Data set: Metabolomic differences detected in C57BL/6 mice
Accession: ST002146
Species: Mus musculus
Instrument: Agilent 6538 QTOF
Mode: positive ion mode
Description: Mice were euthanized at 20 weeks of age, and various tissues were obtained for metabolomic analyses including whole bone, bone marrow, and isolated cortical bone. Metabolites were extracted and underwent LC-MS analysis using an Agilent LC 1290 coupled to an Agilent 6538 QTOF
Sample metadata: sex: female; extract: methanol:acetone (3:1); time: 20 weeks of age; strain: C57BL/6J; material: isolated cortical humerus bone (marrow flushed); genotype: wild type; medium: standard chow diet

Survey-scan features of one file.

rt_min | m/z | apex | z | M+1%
2.48 | 258.275 | 9.4e3 | - | -
2.48 | 617.850 | 5.9e3 | - | -
2.48 | 532.877 | 5.3e3 | - | -
2.48 | 352.185 | 4.7e3 | - | -
2.48 | 668.583 | 4.1e3 | - | -
2.48 | 974.776 | 3.4e3 | - | -
2.48 | 342.334 | 3.2e3 | - | -
2.48 | 507.794 | 3.0e3 | - | -
2.48 | 906.789 | 2.8e3 | - | -
2.48 | 821.808 | 2.8e3 | - | -
2.48 | 865.836 | 2.1e3 | - | -
2.48 | 451.796 | 1.8e3 | - | -
2.48 | 268.257 | 1.4e3 | - | -
2.48 | 1178.740 | 1.4e3 | - | -
2.48 | 246.136 | 1.4e3 | - | -
2.50 | 423.211 | 6.1e3 | - | -
2.50 | 154.082 | 4.8e3 | - | -
2.50 | 753.826 | 3.9e3 | - | -
2.50 | 736.831 | 3.7e3 | - | -
2.50 | 434.750 | 3.5e3 | - | -
2.50 | 297.974 | 3.1e3 | - | -
2.50 | 462.264 | 2.7e3 | - | -
2.50 | 882.831 | 2.2e3 | - | -
2.50 | 1042.771 | 1.8e3 | - | -
2.50 | 949.813 | 1.4e3 | - | -
2.52 | 889.800 | 2.9e3 | - | -
2.52 | 184.089 | 2.9e3 | - | -
2.52 | 490.306 | 2.4e3 | - | -
2.52 | 712.880 | 2.3e3 | - | -
2.52 | 165.135 | 1.9e3 | - | -
2.52 | 468.288 | 1.8e3 | - | -
2.52 | 984.822 | 1.8e3 | - | -
2.52 | 497.315 | 1.8e3 | - | -
2.52 | 126.969 | 1.6e3 | - | -
2.55 | 284.326 | 7.7e3 | 1 | 26
2.55 | 600.860 | 5.6e3 | - | -
2.55 | 379.913 | 5.3e3 | - | -
2.55 | 515.882 | 5.0e3 | - | -
2.55 | 259.909 | 4.1e3 | - | -
2.55 | 685.350 | 4.0e3 | - | -
2.55 | 651.855 | 3.6e3 | - | -
2.55 | 583.873 | 3.6e3 | - | -
2.55 | 560.497 | 3.5e3 | - | -
2.55 | 228.265 | 3.2e3 | - | -
2.55 | 387.941 | 2.9e3 | - | -
2.55 | 644.886 | 2.8e3 | - | -
2.55 | 243.285 | 2.5e3 | - | -
2.55 | 855.818 | 2.3e3 | - | -
2.55 | 146.115 | 2.2e3 | - | -
2.55 | 848.846 | 1.8e3 | - | -
2.55 | 933.835 | 1.8e3 | - | -
2.55 | 863.815 | 1.4e3 | - | -
2.57 | 302.965 | 5.4e3 | - | -
2.57 | 430.908 | 5.4e3 | - | -
2.57 | 200.231 | 4.6e3 | - | -
2.57 | 529.814 | 3.5e3 | - | -
2.57 | 294.932 | 3.2e3 | - | -
2.57 | 719.843 | 3.2e3 | - | -
2.57 | 268.958 | 3.0e3 | - | -
2.57 | 402.354 | 2.8e3 | - | -
2.57 | 106.948 | 2.7e3 | - | -
2.57 | 256.957 | 2.7e3 | - | -
2.57 | 787.831 | 2.6e3 | - | -
2.57 | 423.934 | 2.5e3 | - | -
2.57 | 940.789 | 2.5e3 | - | -
2.57 | 702.850 | 2.2e3 | - | -
2.57 | 455.930 | 2.1e3 | - | -
2.57 | 438.937 | 2.0e3 | - | -
2.57 | 533.840 | 1.8e3 | - | -
2.59 | 507.300 | 8.4e3 | 2 | 64
2.59 | 447.894 | 7.3e3 | - | -
2.59 | 242.922 | 6.2e3 | - | -
2.59 | 123.939 | 6.1e3 | - | -
2.59 | 216.918 | 6.0e3 | - | -
2.59 | 430.382 | 4.6e3 | - | -
2.59 | 523.812 | 3.7e3 | - | -
2.59 | 319.953 | 3.1e3 | - | -
2.59 | 559.913 | 2.1e3 | - | -
2.59 | 611.314 | 1.9e3 | - | -
2.61 | 428.364 | 4.7e3 | - | -
2.61 | 263.070 | 3.7e3 | - | -
2.61 | 426.351 | 3.2e3 | - | -
2.61 | 474.934 | 2.7e3 | - | -
2.61 | 415.186 | 2.6e3 | - | -
2.61 | 489.298 | 2.3e3 | - | -
2.61 | 519.324 | 2.1e3 | - | -
2.61 | 515.282 | 1.8e3 | - | -
2.61 | 176.150 | 1.4e3 | - | -
2.64 | 358.222 | 6.4e3 | - | -
2.64 | 473.813 | 5.0e3 | 2 | 51
2.64 | 250.950 | 2.9e3 | - | -
2.64 | 505.797 | 2.7e3 | - | -
2.64 | 972.638 | 2.5e3 | - | -
2.64 | 581.304 | 2.4e3 | - | -
2.64 | 605.267 | 2.2e3 | - | -
2.64 | 355.948 | 2.1e3 | - | -
2.64 | 537.930 | 2.0e3 | - | -
2.64 | 259.276 | 1.9e3 | - | -
2.64 | 518.334 | 1.7e3 | - | -
2.66 | 361.005 | 9.9e3 | - | -
